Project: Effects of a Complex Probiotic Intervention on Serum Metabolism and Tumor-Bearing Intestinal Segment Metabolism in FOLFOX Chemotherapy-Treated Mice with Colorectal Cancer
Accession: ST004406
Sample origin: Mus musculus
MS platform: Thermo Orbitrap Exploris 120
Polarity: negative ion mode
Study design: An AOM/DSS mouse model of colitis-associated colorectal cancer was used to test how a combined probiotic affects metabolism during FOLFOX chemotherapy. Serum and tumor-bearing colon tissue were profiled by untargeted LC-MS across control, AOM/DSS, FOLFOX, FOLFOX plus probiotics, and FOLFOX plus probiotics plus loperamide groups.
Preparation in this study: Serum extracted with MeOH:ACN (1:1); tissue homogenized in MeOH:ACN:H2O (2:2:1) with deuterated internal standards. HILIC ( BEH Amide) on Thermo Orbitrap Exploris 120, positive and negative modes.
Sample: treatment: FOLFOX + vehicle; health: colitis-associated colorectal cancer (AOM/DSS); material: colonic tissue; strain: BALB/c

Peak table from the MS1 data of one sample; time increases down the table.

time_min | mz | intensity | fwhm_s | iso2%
0.90 | 479.230 | 1.4e5 | 3 | -
0.90 | 254.999 | 1.3e5 | 9 | -
0.92 | 308.097 | 7.4e5 | 11 | -
0.92 | 271.075 | 6.7e5 | 4 | -
0.92 | 329.232 | 4.3e5 | 9 | -
0.92 | 384.980 | 3.4e5 | 15 | -
0.92 | 673.282 | 2.6e5 | 13 | -
0.92 | 323.087 | 2.2e5 | 7 | -
0.92 | 281.088 | 2.1e5 | 7 | -
0.92 | 400.975 | 1.9e5 | 8 | -
0.92 | 395.108 | 1.8e5 | 10 | -
0.92 | 292.030 | 1.7e5 | 17 | -
0.92 | 85.004 | 1.6e5 | 17 | -
0.92 | 558.996 | 1.4e5 | 11 | -
0.92 | 413.162 | 1.4e5 | 9 | -
0.92 | 118.992 | 1.4e5 | 10 | -
0.92 | 560.269 | 1.3e5 | 11 | -
0.93 | 97.040 | 2.9e5 | 27 | -
0.93 | 272.025 | 1.7e5 | 15 | -
0.93 | 255.043 | 1.4e5 | 7 | -
0.93 | 269.248 | 1.3e5 | 10 | -
0.93 | 182.988 | 1.3e5 | 10 | -
0.94 | 155.001 | 1.2e6 | 24 | -
0.94 | 369.006 | 7.5e5 | 16 | -
0.94 | 272.038 | 5.9e5 | 17 | -
0.94 | 255.011 | 5.2e5 | 17 | -
0.94 | 402.006 | 3.0e5 | 16 | -
0.94 | 351.055 | 2.3e5 | 10 | -
0.94 | 96.009 | 1.8e5 | 14 | -
0.94 | 565.004 | 1.5e5 | 8 | -
0.94 | 166.014 | 1.3e5 | 12 | -
0.95 | 386.032 | 4.9e5 | 17 | -
0.95 | 308.985 | 2.7e5 | 15 | -
0.95 | 199.022 | 2.3e5 | 11 | -
0.95 | 451.009 | 2.1e5 | 9 | -
0.95 | 270.985 | 2.1e5 | 15 | -
0.95 | 580.977 | 1.9e5 | 13 | -
0.95 | 130.058 | 1.4e5 | 17 | -
0.96 | 199.959 | 2.6e5 | 13 | -
0.96 | 95.025 | 2.3e5 | 36 | -
0.96 | 466.983 | 1.9e5 | 11 | -
0.96 | 313.016 | 1.9e5 | 14 | -
0.96 | 368.082 | 1.7e5 | 9 | -
0.96 | 212.017 | 1.7e5 | 16 | -
0.96 | 290.986 | 1.7e5 | 8 | -
0.96 | 762.581 | 1.6e5 | 17 | -
0.96 | 203.022 | 1.5e5 | 12 | -
0.97 | 113.024 | 1.2e6 | 9 | -
0.97 | 413.055 | 5.6e5 | 12 | -
0.97 | 323.061 | 3.9e5 | 9 | -
0.97 | 143.991 | 3.7e5 | 13 | -
0.97 | 196.985 | 3.5e5 | 13 | -
0.97 | 201.996 | 3.4e5 | 11 | -
0.97 | 340.087 | 3.3e5 | 8 | -
0.97 | 288.012 | 2.7e5 | 9 | -
0.97 | 84.009 | 2.6e5 | 21 | -
0.97 | 257.986 | 2.5e5 | 9 | -
0.97 | 183.986 | 2.5e5 | 11 | -
0.97 | 156.066 | 2.0e5 | 18 | -
0.97 | 217.970 | 1.9e5 | 12 | -
0.97 | 194.990 | 1.8e5 | 15 | -
0.97 | 419.033 | 1.6e5 | 15 | -
0.97 | 469.957 | 1.4e5 | 7 | -
0.97 | 341.109 | 1.3e5 | 7 | -
0.97 | 158.988 | 1.3e5 | 9 | -
0.98 | 146.965 | 1.3e6 | 11 | -
0.98 | 181.011 | 4.6e5 | 13 | -
0.98 | 162.939 | 4.4e5 | 10 | -
0.98 | 72.009 | 2.4e5 | 22 | -
0.98 | 161.045 | 2.1e5 | 36 | -
0.98 | 212.040 | 2.0e5 | 9 | -
0.98 | 275.012 | 1.8e5 | 7 | -
0.98 | 349.057 | 1.7e5 | 9 | -
0.98 | 119.034 | 1.5e5 | 9 | -
0.98 | 112.015 | 1.5e5 | 15 | -
0.99 | 156.990 | 1.5e6 | 14 | -
0.99 | 144.030 | 3.4e5 | 23 | -
0.99 | 202.071 | 3.0e5 | 5 | -
0.99 | 311.221 | 2.9e5 | 7 | -
0.99 | 211.021 | 1.7e5 | 9 | -
0.99 | 119.017 | 1.4e5 | 17 | -
1.00 | 131.034 | 9.8e5 | 10 | -
1.00 | 217.002 | 9.2e5 | 15 | -
1.00 | 159.029 | 3.9e5 | 9 | -
1.00 | 117.928 | 3.4e5 | 21 | -
1.00 | 235.973 | 3.0e5 | 15 | -
1.00 | 159.965 | 2.1e5 | 14 | -
1.02 | 201.025 | 8.1e5 | 19 | -
1.02 | 230.967 | 1.4e5 | 3 | -
1.02 | 288.618 | 1.3e5 | 7 | -
1.03 | 209.066 | 1.1e6 | 5 | -
1.03 | 132.946 | 2.1e5 | 3 | -
1.03 | 168.033 | 1.4e5 | 5 | -
1.04 | 135.920 | 7.1e5 | 4 | -
1.04 | 116.972 | 6.5e5 | 4 | -
1.04 | 121.943 | 5.5e5 | 4 | -
1.04 | 174.977 | 2.7e5 | 3 | -
1.04 | 137.917 | 2.6e5 | 4 | -
1.04 | 118.969 | 1.8e5 | 4 | -
1.04 | 764.557 | 1.7e5 | 11 | -
1.04 | 872.584 | 1.4e5 | 6 | -
1.04 | 190.951 | 1.3e5 | 3 | -
1.05 | 119.946 | 1.6e6 | 5 | -
1.05 | 226.980 | 9.8e5 | 8 | -
1.05 | 209.948 | 3.7e5 | 5 | -
1.05 | 245.006 | 3.7e5 | 17 | -
1.05 | 236.092 | 3.6e5 | 5 | -
1.05 | 244.022 | 3.5e5 | 5 | -
1.05 | 843.548 | 3.5e5 | 8 | -
1.05 | 226.976 | 3.1e5 | 4 | -
1.05 | 317.017 | 3.0e5 | 4 | -
1.05 | 321.094 | 2.8e5 | 5 | -
1.05 | 357.996 | 2.7e5 | 3 | -
1.05 | 373.971 | 2.2e5 | 3 | -
1.05 | 96.969 | 2.2e5 | 9 | -
1.05 | 340.079 | 2.2e5 | 5 | -
1.05 | 293.053 | 2.1e5 | 5 | -
1.05 | 152.883 | 1.6e5 | 3 | -
1.05 | 179.988 | 1.5e5 | 16 | -
1.05 | 186.983 | 1.4e5 | 3 | -
1.05 | 134.047 | 1.3e5 | 5 | -
1.05 | 210.016 | 1.3e5 | 7 | -
1.05 | 130.957 | 1.3e5 | 3 | -
1.06 | 329.189 | 9.5e5 | 5 | -
1.06 | 820.560 | 7.7e5 | 6 | -
1.06 | 737.534 | 5.8e5 | 5 | 31
1.06 | 822.565 | 4.6e5 | 6 | -
1.06 | 768.529 | 3.7e5 | 7 | 42
1.06 | 303.137 | 3.7e5 | 6 | -
1.06 | 772.526 | 2.9e5 | 7 | -
1.06 | 409.090 | 2.9e5 | 4 | -
1.06 | 146.866 | 2.5e5 | 6 | -
1.06 | 167.834 | 2.0e5 | 3 | -
1.06 | 317.065 | 2.0e5 | 3 | -
1.06 | 724.523 | 2.0e5 | 5 | -
1.06 | 868.558 | 1.9e5 | 5 | -
1.06 | 182.929 | 1.8e5 | 7 | -
1.06 | 182.949 | 1.8e5 | 3 | -
1.06 | 171.888 | 1.8e5 | 3 | -
1.06 | 155.910 | 1.7e5 | 3 | -
1.06 | 168.857 | 1.6e5 | 3 | -
1.06 | 828.565 | 1.5e5 | 7 | -
1.06 | 150.886 | 1.4e5 | 3 | -
1.06 | 247.003 | 1.4e5 | 5 | -
1.06 | 211.108 | 1.4e5 | 7 | -
1.06 | 243.027 | 1.3e5 | 3 | -
1.06 | 788.521 | 1.3e5 | 6 | -
1.07 | 794.545 | 1.2e6 | 11 | 45
1.07 | 816.529 | 1.2e6 | 13 | -
1.07 | 792.528 | 1.2e6 | 10 | -
1.07 | 844.559 | 1.0e6 | 11 | 49
1.07 | 367.044 | 7.7e5 | 5 | -
1.07 | 842.543 | 3.6e5 | 7 | -
1.07 | 112.895 | 3.5e5 | 7 | -
1.07 | 314.063 | 3.0e5 | 3 | -
1.07 | 840.529 | 2.9e5 | 5 | -
1.07 | 277.155 | 2.7e5 | 5 | -
1.07 | 153.868 | 2.7e5 | 42 | -
1.07 | 774.541 | 1.9e5 | 9 | -
1.07 | 790.537 | 1.9e5 | 6 | -
1.07 | 303.081 | 1.8e5 | 6 | -
1.07 | 324.199 | 1.5e5 | 9 | -
1.07 | 360.175 | 1.5e5 | 5 | -
1.08 | 208.996 | 2.5e5 | 5 | -
1.08 | 433.071 | 2.0e5 | 3 | -
1.08 | 144.869 | 1.8e5 | 7 | -
1.08 | 364.044 | 1.8e5 | 3 | -
1.09 | 200.056 | 9.8e5 | 9 | -
1.09 | 523.107 | 2.1e5 | 5 | -
1.09 | 948.005 | 2.0e5 | 5 | -
1.09 | 837.668 | 2.0e5 | 5 | -
1.09 | 244.058 | 1.9e5 | 11 | -
1.09 | 998.012 | 1.3e5 | 5 | -
1.10 | 320.064 | 4.5e5 | 9 | -
1.10 | 281.014 | 4.1e5 | 9 | -
1.10 | 110.024 | 2.7e5 | 9 | -
1.10 | 152.035 | 2.4e5 | 9 | -
1.10 | 916.511 | 1.8e5 | 4 | -
1.10 | 917.508 | 1.7e5 | 5 | -
1.10 | 641.662 | 1.5e5 | 5 | -
1.10 | 409.985 | 1.3e5 | 3 | -
1.11 | 838.003 | 8.5e5 | 15 | 73
1.11 | 140.975 | 8.3e5 | 7 | -
1.11 | 70.946 | 7.7e5 | 18 | -
1.11 | 836.006 | 7.1e5 | 7 | -
1.11 | 195.975 | 6.1e5 | 7 | -
1.11 | 693.999 | 5.3e5 | 5 | -
1.11 | 72.943 | 5.2e5 | 17 | -
1.11 | 193.978 | 4.7e5 | 16 | -
1.11 | 695.995 | 4.4e5 | 6 | -
1.11 | 87.972 | 4.3e5 | 7 | -
1.11 | 979.346 | 4.1e5 | 6 | -
1.11 | 834.009 | 3.1e5 | 5 | -
1.11 | 1049.018 | 3.1e5 | 6 | -
1.11 | 835.008 | 3.1e5 | 5 | -
1.11 | 330.479 | 3.0e5 | 5 | -
1.11 | 872.008 | 2.9e5 | 7 | -
1.11 | 284.087 | 2.8e5 | 10 | -
1.11 | 462.987 | 2.7e5 | 7 | -
1.11 | 498.989 | 2.6e5 | 12 | -
